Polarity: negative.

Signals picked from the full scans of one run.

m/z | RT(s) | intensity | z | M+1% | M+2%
800.645 | 47 | 6.6e2 | - | - | -
884.604 | 47 | 4.7e2 | 1 | 15 | 88
802.642 | 47 | 4.6e2 | - | - | -
550.762 | 47 | 4.4e2 | - | - | -
634.722 | 47 | 4.1e2 | - | - | -
718.681 | 47 | 3.9e2 | - | - | -
382.840 | 47 | 3.8e2 | - | - | -
466.801 | 47 | 3.7e2 | - | - | -
1054.528 | 47 | 3.6e2 | - | - | -
968.567 | 47 | 3.5e2 | 1 | 22 | 97
298.882 | 47 | 3.4e2 | - | - | -
1052.527 | 47 | 3.2e2 | - | - | -
1222.454 | 47 | 3.0e2 | - | - | -
1136.488 | 47 | 2.6e2 | - | - | -
1306.413 | 47 | 2.4e2 | 1 | 48 | -
1220.453 | 47 | 2.0e2 | - | - | -
112.985 | 47 | 1.5e2 | - | - | -
1472.333 | 47 | 1.1e2 | - | - | -
280.910 | 47 | 1.1e2 | - | - | -
1305.410 | 47 | 1.0e2 | - | - | -
636.722 | 47 | 1.0e2 | - | - | -
552.760 | 47 | 8.2e1 | - | - | -
448.830 | 47 | 7.8e1 | - | - | -
1433.343 | 47 | 7.5e1 | - | - | -
145.931 | 47 | 5.8e1 | - | - | -
212.920 | 47 | 4.6e2 | - | - | -
1225.429 | 47 | 7.7e1 | - | - | -
806.601 | 48 | 9.3e2 | - | - | -
890.564 | 48 | 6.7e2 | - | - | -
808.599 | 48 | 6.6e2 | - | - | -
638.680 | 48 | 6.3e2 | - | - | -
722.641 | 48 | 5.8e2 | - | - | -
892.561 | 48 | 5.5e2 | - | - | -
554.720 | 48 | 5.0e2 | - | - | -
974.531 | 48 | 4.0e2 | - | - | -
976.524 | 48 | 3.9e2 | - | - | -
640.677 | 48 | 3.7e2 | - | - | -
214.917 | 48 | 7.4e1 | - | - | -
1147.440 | 48 | 5.6e1 | - | - | -
676.865 | 48 | 5.0e1 | - | - | -
128.957 | 48 | 2.8e3 | - | - | -
470.761 | 48 | 6.2e2 | - | - | -
386.800 | 48 | 5.6e2 | - | - | -
472.760 | 48 | 2.6e2 | - | - | -
130.958 | 48 | 2.4e2 | - | - | -
388.801 | 48 | 2.2e2 | - | - | -
129.964 | 48 | 7.4e1 | - | - | -
424.989 | 48 | 7.0e1 | - | - | -
760.824 | 48 | 4.9e1 | - | - | -
257.066 | 49 | 2.9e2 | - | - | -
131.082 | 49 | 2.2e2 | - | - | -
104.033 | 50 | 7.8e2 | - | - | -
173.101 | 50 | 7.1e2 | - | - | -
131.045 | 50 | 5.2e2 | - | - | -
333.059 | 50 | 1.7e2 | - | - | -
162.937 | 51 | 2.3e3 | - | - | -
164.940 | 51 | 2.0e2 | - | - | -
197.917 | 51 | 2.2e2 | - | - | -
364.841 | 51 | 1.6e2 | - | - | -
195.051 | 51 | 1.2e2 | - | - | -
434.798 | 51 | 9.0e1 | - | - | -
232.896 | 51 | 8.0e1 | - | - | -
259.024 | 51 | 8.0e1 | - | - | -
500.773 | 51 | 8.0e1 | - | - | -
263.893 | 51 | 7.9e1 | - | - | -
245.042 | 52 | 2.9e2 | - | - | -
353.091 | 53 | 6.4e1 | - | - | -
107.993 | 53 | 5.9e1 | - | - | -
603.000 | 53 | 1.0e2 | - | - | -
165.041 | 53 | 6.2e1 | - | - | -
261.070 | 54 | 5.9e1 | - | - | -
316.741 | 55 | 2.1e2 | - | - | -
318.739 | 55 | 9.7e1 | - | - | -
135.027 | 55 | 7.8e1 | - | - | -
368.824 | 55 | 5.1e1 | - | - | -
700.970 | 55 | 4.7e1 | - | - | -
565.043 | 56 | 4.5e2 | - | - | -
232.889 | 56 | 2.5e2 | - | - | -
710.932 | 56 | 1.2e2 | - | - | -
126.908 | 56 | 4.7e1 | - | - | -
298.872 | 56 | 4.6e1 | - | - | -
535.035 | 56 | 4.3e1 | - | - | -
575.008 | 56 | 3.2e2 | - | - | -
917.123 | 56 | 3.0e2 | 1 | 32 | -
405.106 | 56 | 3.0e2 | - | - | -
1297.191 | 56 | 1.5e2 | - | - | -
1262.226 | 56 | 1.2e2 | - | - | -
1259.239 | 56 | 1.1e2 | - | - | -
603.139 | 56 | 8.4e1 | - | - | -
406.104 | 56 | 8.1e1 | - | - | -
587.153 | 56 | 6.3e1 | - | - | -
577.008 | 56 | 5.5e1 | - | - | -
439.072 | 57 | 3.4e3 | - | - | -
341.101 | 57 | 1.2e3 | - | - | -
601.127 | 57 | 1.1e3 | - | - | -
566.151 | 57 | 9.6e2 | - | - | -
377.081 | 57 | 6.5e2 | - | - | -
1161.261 | 57 | 5.5e2 | 1 | 47 | 29
683.219 | 57 | 4.0e2 | - | - | -
819.143 | 57 | 4.0e2 | 1 | 36 | 27
